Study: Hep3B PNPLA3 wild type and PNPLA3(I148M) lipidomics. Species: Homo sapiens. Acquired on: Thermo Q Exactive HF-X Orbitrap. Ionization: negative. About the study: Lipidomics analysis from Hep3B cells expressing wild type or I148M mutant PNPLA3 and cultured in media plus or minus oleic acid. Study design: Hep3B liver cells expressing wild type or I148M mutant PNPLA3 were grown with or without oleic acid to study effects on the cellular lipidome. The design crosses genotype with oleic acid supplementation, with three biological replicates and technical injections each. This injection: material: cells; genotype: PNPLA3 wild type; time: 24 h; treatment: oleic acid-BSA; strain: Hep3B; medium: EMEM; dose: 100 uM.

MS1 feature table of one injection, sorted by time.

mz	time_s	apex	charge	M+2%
216.879	700	6.4e4	-	-
726.509	701	3.3e5	1	-
742.632	701	1.0e5	-	-
891.595	701	8.0e4	-	-
527.466	701	6.7e4	-	-
900.569	701	5.9e4	-	-
302.833	701	5.4e4	-	-
411.384	701	1.2e5	-	-
736.583	701	9.0e4	-	-
814.502	701	8.8e4	-	-
294.179	703	6.8e4	-	-
1493.126	704	1.0e5	1	-
705.527	704	8.5e4	-	-
454.435	704	5.2e4	-	-
1563.131	705	1.1e5	1	-
1517.139	705	1.1e5	1	-
840.516	705	9.3e4	-	-
734.534	705	7.3e4	-	-
1589.147	705	7.1e4	-	-
1523.103	705	6.8e4	-	-
867.597	706	2.3e5	1	-
995.549	706	7.1e4	-	-
799.656	706	6.8e4	-	-
1550.212	707	2.4e5	1	58
1581.179	707	2.0e5	-	-
1529.144	707	7.5e4	-	-
797.206	708	1.0e5	1	-
911.582	708	9.5e4	-	-
1543.164	708	2.1e5	1	44
933.579	708	2.0e5	1	-
927.563	708	1.6e5	1	-
1555.163	708	1.2e5	1	-
787.574	708	1.1e5	-	-
676.492	709	1.8e5	1	-
797.517	709	1.6e5	2	-
790.593	709	1.5e5	1	-
1582.183	709	1.4e5	1	-
904.608	710	2.0e5	-	-
214.439	710	1.4e5	-	-
791.081	710	1.2e5	-	-
739.590	710	1.1e5	-	-
1612.150	710	8.6e4	-	-
921.568	710	7.8e4	-	-
849.618	710	6.0e4	-	-
285.207	710	4.0e4	-	-
795.591	711	1.4e5	-	-
1574.130	711	1.2e5	1	-
920.516	711	7.7e4	-	-
1539.130	711	7.2e4	1	-
770.572	711	6.8e4	-	-
741.566	711	6.4e4	-	-
846.527	711	5.8e4	-	-
906.613	711	5.7e4	-	-
582.510	712	3.0e5	1	-
899.566	712	2.5e5	1	-
650.498	712	1.8e5	-	-
1536.106	712	8.9e4	-	-
790.969	713	5.8e4	-	-
880.598	714	2.6e5	-	-
708.546	714	2.4e5	-	-
853.628	714	5.6e4	-	-
841.624	714	5.0e4	-	-
905.611	714	1.2e5	-	-
220.877	714	7.1e4	-	-
804.213	714	6.5e4	-	-
426.403	714	5.4e4	-	-
862.597	715	1.3e5	-	-
1099.272	715	1.1e5	1	67
845.532	715	5.2e4	-	-
926.536	716	8.7e4	-	-
851.629	716	8.1e4	-	-
1600.147	716	7.4e4	1	-
831.646	716	7.1e4	-	-
741.488	716	6.1e4	-	-
1569.181	716	4.9e4	-	-
875.566	717	3.6e5	1	-
851.563	717	2.3e5	-	-
787.598	717	8.2e4	-	-
922.579	718	2.3e5	1	-
937.582	718	1.2e5	1	-
339.200	718	9.3e4	-	-
672.498	718	8.7e4	-	-
770.496	718	7.8e4	-	-
1512.097	718	7.1e4	1	-
1518.134	718	7.0e4	-	-
876.498	718	6.8e4	-	-
1510.085	718	5.4e4	-	-
819.587	719	2.4e5	1	-
440.419	719	8.7e4	-	-
900.498	719	8.5e4	-	-
1537.105	719	7.8e4	-	-
863.601	719	7.2e4	-	-
878.514	719	5.1e4	-	-
1487.086	719	5.0e4	-	-
810.567	720	2.3e5	1	-
894.482	720	9.4e4	-	-
1017.525	720	6.2e4	-	-
211.097	720	4.8e4	-	-
953.553	720	4.1e4	-	-
955.553	721	3.5e5	1	16
979.555	721	6.1e4	-	-
747.527	721	4.4e4	-	-
1524.098	721	4.4e4	-	-
762.600	721	2.0e5	-	-
946.535	721	6.7e4	-	-
711.654	721	6.6e4	-	-
1539.118	721	6.3e4	-	-
242.176	721	6.0e4	-	-
1519.141	721	5.9e4	-	-
1655.109	721	5.7e4	-	-
924.585	721	4.3e4	-	-
462.322	721	4.3e4	-	-
884.565	722	3.0e5	-	-
756.555	722	1.9e5	1	-
742.633	722	8.8e4	-	-
719.586	722	8.6e4	-	-
715.612	722	8.4e4	1	-
868.598	722	7.3e4	-	-
1023.540	722	6.4e4	-	-
1562.124	722	6.4e4	-	-
748.614	722	6.1e4	-	-
271.228	722	4.9e4	-	-
221.154	723	8.0e4	-	-
798.523	723	7.9e4	-	-
1576.132	723	6.7e4	-	-
1558.084	723	6.0e4	-	-
766.944	723	5.3e4	-	-
850.503	723	5.2e4	-	-
1538.114	724	8.6e4	-	-
474.286	724	5.4e4	-	-
825.634	725	3.0e5	-	-
896.497	725	1.3e5	-	-
736.550	725	1.3e5	1	-
760.549	725	9.3e4	-	-
1534.082	725	7.6e4	-	-
812.581	725	6.0e4	-	-
858.482	725	5.9e4	-	-
829.533	725	5.1e4	-	-
230.986	725	4.1e4	-	-
836.583	726	3.2e5	1	-
757.646	726	3.0e5	1	-
796.512	726	2.7e5	-	-
482.336	726	6.3e4	-	-
681.616	726	3.9e4	-	-
425.400	727	1.5e5	1	-
566.516	727	9.3e4	-	-
582.759	727	7.5e4	2	-
294.179	727	6.3e4	-	-
207.088	728	6.8e4	-	-
668.547	728	3.3e5	1	-
696.488	728	2.2e5	1	-
650.561	728	1.1e5	-	-
888.498	728	1.1e5	1	-
586.631	728	8.2e4	-	-
621.521	728	8.2e4	-	-
578.433	728	7.8e4	-	-
864.498	728	7.8e4	-	-
952.551	728	7.5e4	-	-
786.567	728	6.5e4	-	-
239.092	728	5.9e4	-	-
908.563	728	5.6e4	-	-
743.634	728	4.7e4	-	-
846.526	729	1.3e5	-	-
608.507	729	8.8e4	-	-
397.368	729	8.5e4	-	-
468.450	729	6.7e4	-	-
229.144	729	4.7e4	-	-
204.940	729	4.2e4	-	-
582.250	730	1.2e5	1	-
882.480	730	9.7e4	-	-
495.478	730	8.2e4	-	-
956.487	730	6.5e4	-	-
236.105	730	6.3e4	-	-
650.191	730	5.8e4	-	-
313.238	730	5.6e4	-	-
626.537	730	5.6e4	-	-
233.930	730	5.5e4	-	-
294.982	730	4.5e4	-	-
934.647	731	1.5e5	1	-
570.511	731	1.3e5	-	-
795.635	731	1.3e5	-	-
737.678	731	9.4e4	-	-
939.597	731	6.7e4	-	-
1275.793	731	6.0e4	-	-
304.914	731	5.2e4	-	-
839.562	732	1.8e5	-	-
241.996	732	8.8e4	-	-
735.520	732	8.2e4	-	-
300.096	732	7.7e4	-	-
280.983	732	5.7e4	-	-
297.243	732	4.9e4	-	-
462.322	732	4.4e4	-	-
645.151	732	3.9e4	-	-
763.603	733	1.4e5	-	-
801.550	733	1.4e5	-	-
1122.715	733	1.2e5	1	-
761.530	734	2.7e5	1	-
212.979	734	2.7e5	-	-
735.582	734	1.7e5	-	-
638.498	734	9.4e4	-	-
485.000	734	7.9e4	-	-
795.583	734	7.7e4	-	-
749.571	734	4.1e4	-	-
227.128	734	3.9e4	-	-
880.533	735	1.4e5	1	-
769.573	735	1.2e5	1	-
206.972	735	1.0e5	-	-
967.553	735	8.7e4	1	-
859.589	735	8.1e4	-	-
499.435	735	6.5e4	-	-
661.481	735	5.7e4	-	-
806.670	735	5.7e4	-	-
841.625	735	5.1e4	-	-
530.310	735	4.2e4	-	-
902.515	735	1.5e5	1	27
970.501	735	8.7e4	1	-
860.591	735	7.4e4	-	-
926.523	735	4.6e4	-	-
990.566	735	4.5e4	-	-
934.581	735	4.2e4	-	-
219.878	735	4.1e4	-	-
964.485	736	5.2e4	1	-
892.608	736	4.3e4	-	-
211.097	736	3.9e4	-	-
242.943	737	2.0e5	-	-
826.635	737	1.4e5	-	-
271.016	737	8.6e4	-	-
407.169	737	6.9e4	-	-
930.623	737	6.0e4	1	-
384.935	737	4.7e4	-	-
684.558	737	4.4e4	-	-
685.567	737	4.2e4	-	-
329.032	738	1.1e5	-	-
953.553	738	4.2e4	-	-
295.228	738	3.9e4	-	-
877.644	738	3.7e4	-	-
902.605	739	1.7e5	1	-
299.919	739	1.4e5	-	-
212.910	739	4.7e4	-	-
228.905	739	4.5e4	-	-
232.986	739	4.2e4	-	-
871.551	740	4.6e4	-	-
645.450	740	4.2e4	-	-
378.918	740	4.0e4	-	-
359.071	740	4.0e4	-	-
226.978	741	2.3e5	-	-
864.570	741	9.5e4	-	-
264.934	741	5.3e4	-	-
316.948	741	4.8e4	-	-
629.443	741	4.3e4	-	-
799.549	742	8.7e4	-	-
1064.656	742	5.9e4	1	-
964.551	742	5.6e4	-	-
232.931	742	4.8e4	-	-
910.578	742	4.6e4	-	-
827.640	742	4.6e4	-	-
806.669	742	4.2e4	-	-
755.543	743	3.7e5	-	-
453.431	743	1.6e5	-	-
924.585	743	4.4e4	-	-
815.604	743	2.6e5	-	-
249.978	743	1.3e5	-	-
690.508	743	9.8e4	-	-
226.966	743	7.5e4	-	-
698.514	743	7.5e4	-	-
812.582	744	2.9e5	-	-
762.565	744	2.0e5	-	-
214.135	744	1.6e5	-	-
860.543	744	8.1e4	-	-
737.678	744	5.2e4	-	-
439.416	745	1.7e5	-	-
481.463	745	1.2e5	-	-
788.583	745	8.9e4	-	-
724.529	745	8.6e4	-	-
509.494	745	7.0e4	-	-
454.435	745	5.8e4	-	-
820.585	745	5.7e4	-	-
946.581	746	2.7e5	-	-
527.467	746	6.6e4	-	-
1008.544	746	5.9e4	-	-
794.563	747	3.5e5	-	-
839.600	747	3.3e5	-	-
772.267	748	2.6e5	-	-
1613.149	748	2.1e5	1	-
1535.173	749	3.7e5	1	-
1638.166	749	2.7e5	-	-
1606.125	749	2.4e5	1	-
1640.177	749	2.0e5	-	-
778.147	750	3.3e5	-	-
742.531	751	3.6e5	-	-
214.429	751	1.7e5	-	-
807.541	753	2.9e5	-	-
302.832	754	2.9e5	-	-
918.554	754	2.7e5	-	-
201.400	755	3.2e5	-	-
830.420	759	3.7e5	-	-
961.552	760	3.1e5	-	-
582.529	762	2.9e5	-	-
207.899	762	2.8e5	-	-
937.609	762	2.7e5	-	-
944.573	763	2.6e5	-	-
1650.164	766	3.2e5	-	-
1434.053	766	2.7e5	1	-
748.527	766	2.2e5	-	-
888.575	767	3.8e5	-	-
831.141	767	3.1e5	-	-
963.628	767	2.4e5	-	-
302.829	767	2.3e5	-	-
716.175	768	2.1e5	-	-
710.967	768	1.8e5	-	-
1640.182	770	3.4e5	1	-
883.615	770	1.8e5	-	-
878.513	771	2.9e5	-	-
1596.120	772	3.1e5	-	-
749.487	772	2.3e5	-	-
281.249	772	2.3e5	-	-
737.671	773	3.2e5	-	-
826.500	774	3.5e5	-	-
856.528	774	3.3e5	1	-
743.441	774	3.3e5	-	-
736.641	774	3.0e5	-	-
743.905	776	3.5e5	-	-
1580.154	776	2.6e5	-	-
922.580	777	2.5e5	-	-
1532.067	777	2.4e5	1	-
786.526	778	1.9e5	-	-
881.528	780	3.7e5	-	-
773.775	780	3.7e5	-	-
761.386	780	3.6e5	-	-
1044.857	780	2.0e5	-	-
749.533	781	3.5e5	1	-
582.530	781	3.2e5	-	-
1582.098	781	2.0e5	-	-
303.233	781	1.8e5	-	-
766.128	782	3.7e5	-	-
850.500	782	2.9e5	-	-
766.693	782	2.7e5	-	-
701.584	782	2.1e5	-	-
473.282	782	1.8e5	-	-
1484.068	782	1.4e5	-	-
1485.071	783	2.4e5	-	-
664.515	783	2.2e5	-	-
731.621	783	2.1e5	-	-
1075.886	783	1.4e5	-	-
837.544	784	1.8e5	-	-
902.515	785	3.5e5	-	-
709.647	785	2.7e5	-	-
649.514	785	2.7e5	-	-
801.564	785	2.7e5	-	-
777.612	785	1.8e5	-	-
481.332	785	1.8e5	-	-
652.513	785	1.6e5	-	-
878.590	785	1.3e5	-	-
1575.137	786	1.6e5	-	-
772.803	786	9.9e4	-	-
865.580	787	3.1e5	-	-
857.533	788	1.1e5	1	-
1592.174	788	8.5e4	-	-
785.514	788	8.2e4	-	-
922.512	788	8.0e4	-	-
964.486	788	7.6e4	-	-
1622.124	788	6.6e4	-	-
777.553	789	3.6e5	-	-
826.561	789	3.2e5	1	-
1327.811	789	1.6e5	-	-
1616.182	789	1.2e5	1	-
772.576	789	1.1e5	-	-
907.626	789	1.0e5	-	-
704.523	789	1.7e5	1	-
711.520	789	7.2e4	-	-
1590.166	790	1.4e5	1	-
940.550	790	1.1e5	-	-
838.598	790	9.4e4	1	-
1596.119	790	7.7e4	-	-
830.139	790	7.6e4	-	-
1564.151	790	6.6e4	-	-
1141.728	790	5.6e4	-	-
967.569	791	1.3e5	-	-
874.570	791	1.1e5	-	-
440.419	791	6.8e4	-	-
787.533	791	6.4e4	-	-
207.648	791	5.7e4	-	-
1017.838	791	5.1e4	-	-
804.987	791	5.0e4	-	-
945.576	791	4.9e4	-	-
960.550	792	1.5e5	1	-
831.020	792	7.6e4	-	-
904.527	792	7.3e4	-	-
583.530	792	6.3e4	-	-
1532.086	792	5.8e4	1	-
1643.201	792	4.9e4	-	-
828.575	793	2.0e5	-	-
900.585	793	2.0e5	-	-
830.664	793	1.4e5	-	-
760.514	793	1.1e5	-	-
940.485	793	8.3e4	-	-
1618.192	793	7.8e4	-	-
222.878	793	7.4e4	-	-
1029.540	793	5.6e4	-	-
1598.127	793	5.0e4	-	-
